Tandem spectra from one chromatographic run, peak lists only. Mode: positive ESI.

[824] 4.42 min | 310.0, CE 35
[130.6]=3.2
[267.8]=0.6
[291.8]=1.0
[292.7]=2.7
[309.7]=100.0

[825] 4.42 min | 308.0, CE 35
[146.0]=10.9
[184.2]=6.7
[210.0]=13.6
[247.8]=71.0
[248.8]=14.9
[261.9]=60.6
[262.9]=32.7
[266.8]=100.0
[271.9]=55.9
[276.7]=8.5
[279.8]=34.7
[288.0]=27.9
[298.1]=9.5
[298.8]=41.5

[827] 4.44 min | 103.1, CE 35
[102.6]=100.0
[103.6]=4.9

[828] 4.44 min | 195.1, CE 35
[106.9]=0.1
[123.0]=0.1
[139.0]=0.1
[150.9]=0.1
[152.8]=0.1
[171.0]=0.1
[176.8]=0.1
[194.7]=100.0

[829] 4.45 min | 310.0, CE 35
[130.7]=3.1
[147.9]=0.1
[268.7]=0.2
[273.7]=0.1
[281.8]=0.1
[292.1]=2.3
[292.8]=1.9
[309.6]=100.0

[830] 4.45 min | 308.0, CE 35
[289.7]=0.8
[307.7]=100.0

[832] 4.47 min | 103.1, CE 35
[102.6]=100.0
[103.4]=12.7

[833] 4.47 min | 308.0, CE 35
[307.7]=100.0

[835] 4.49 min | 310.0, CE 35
[130.7]=3.6
[291.6]=1.0
[292.6]=2.6
[309.7]=100.0

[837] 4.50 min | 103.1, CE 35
[102.6]=100.0
[103.6]=9.6

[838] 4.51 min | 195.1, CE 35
[166.9]=21.9
[176.8]=100.0
[186.0]=18.7

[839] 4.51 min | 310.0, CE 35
[130.6]=2.9
[292.4]=3.1
[309.7]=100.0

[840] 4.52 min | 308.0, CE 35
[199.1]=0.1
[231.8]=0.1
[247.1]=0.1
[247.8]=0.1
[248.8]=0.1
[261.7]=0.1
[262.7]=0.1
[272.1]=0.1
[272.8]=0.1
[280.8]=0.1
[281.8]=0.1
[290.8]=0.6
[299.2]=0.1
[307.6]=100.0

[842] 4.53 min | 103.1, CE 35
[102.6]=100.0

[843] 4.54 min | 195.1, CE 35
[134.9]=0.1
[158.9]=0.1
[167.1]=0.1
[186.2]=0.1
[194.7]=100.0

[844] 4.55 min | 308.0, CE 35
[208.1]=0.1
[214.8]=0.1
[226.9]=0.1
[235.1]=0.1
[248.9]=0.1
[262.3]=0.1
[262.9]=0.1
[266.7]=0.2
[271.8]=0.1
[280.0]=0.1
[284.3]=0.1
[287.9]=0.1
[298.8]=0.1
[307.7]=100.0

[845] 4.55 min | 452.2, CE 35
[140.7]=4.8
[206.7]=5.3
[230.7]=3.7
[236.8]=9.9
[248.7]=5.4
[254.7]=10.0
[266.7]=41.4
[272.6]=26.8
[293.9]=3.5
[294.7]=17.1
[302.6]=100.0
[319.7]=5.9
[433.8]=4.2
[434.6]=6.0

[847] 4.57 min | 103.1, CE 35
[102.6]=100.0

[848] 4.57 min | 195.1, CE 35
[120.9]=0.1
[176.8]=0.1
[194.7]=100.0

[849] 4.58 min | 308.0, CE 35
[168.9]=0.1
[178.9]=0.1
[234.8]=0.1
[248.9]=0.1
[249.9]=0.1
[265.7]=0.6
[266.8]=0.3
[271.1]=0.1
[278.3]=0.1
[287.8]=0.1
[289.8]=0.6
[290.7]=0.4
[299.3]=0.1
[307.6]=100.0

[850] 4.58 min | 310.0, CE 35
[123.9]=0.1
[130.7]=1.7
[150.9]=0.1
[179.9]=0.1
[263.8]=0.2
[264.8]=0.1
[274.8]=0.1
[291.8]=1.1
[292.6]=2.0
[309.7]=100.0

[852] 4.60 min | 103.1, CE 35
[85.0]=100.0

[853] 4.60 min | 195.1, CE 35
[120.9]=0.1
[194.7]=100.0

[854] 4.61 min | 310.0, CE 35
[179.8]=0.1
[263.8]=0.2
[264.8]=0.2
[267.8]=0.5
[274.9]=0.1
[292.7]=1.8
[298.1]=0.1
[300.7]=0.1
[306.0]=0.1
[309.6]=100.0

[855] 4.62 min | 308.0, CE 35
[290.7]=0.6
[307.7]=100.0

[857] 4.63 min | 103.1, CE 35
[102.6]=100.0

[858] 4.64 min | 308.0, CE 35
[162.8]=0.1
[170.9]=0.1
[175.0]=0.1
[178.9]=0.1
[248.8]=0.1
[261.9]=0.1
[263.0]=0.1
[264.1]=0.1
[267.3]=0.1
[289.0]=0.1
[289.7]=0.6
[290.7]=0.4
[298.9]=0.2
[307.6]=100.0

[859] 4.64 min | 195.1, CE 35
[124.9]=0.1
[134.9]=0.1
[148.9]=0.1
[162.9]=0.1
[167.1]=0.1
[194.7]=100.0

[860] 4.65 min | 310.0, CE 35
[241.8]=0.1
[251.9]=0.1
[263.9]=0.2
[264.8]=0.2
[267.0]=0.1
[268.7]=0.2
[281.9]=0.2
[291.9]=1.5
[292.8]=1.1
[309.6]=100.0

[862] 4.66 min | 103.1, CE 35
[102.6]=100.0
[103.6]=11.5

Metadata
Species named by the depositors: Solanum lycopersicum
Mass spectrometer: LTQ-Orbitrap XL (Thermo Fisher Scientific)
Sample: tissue: fruit; organism: Solanum lycopersicum; dev stage: stage 1 fruit; ecotype: Micro-Tom; cultivar: Micro-Tom
Title: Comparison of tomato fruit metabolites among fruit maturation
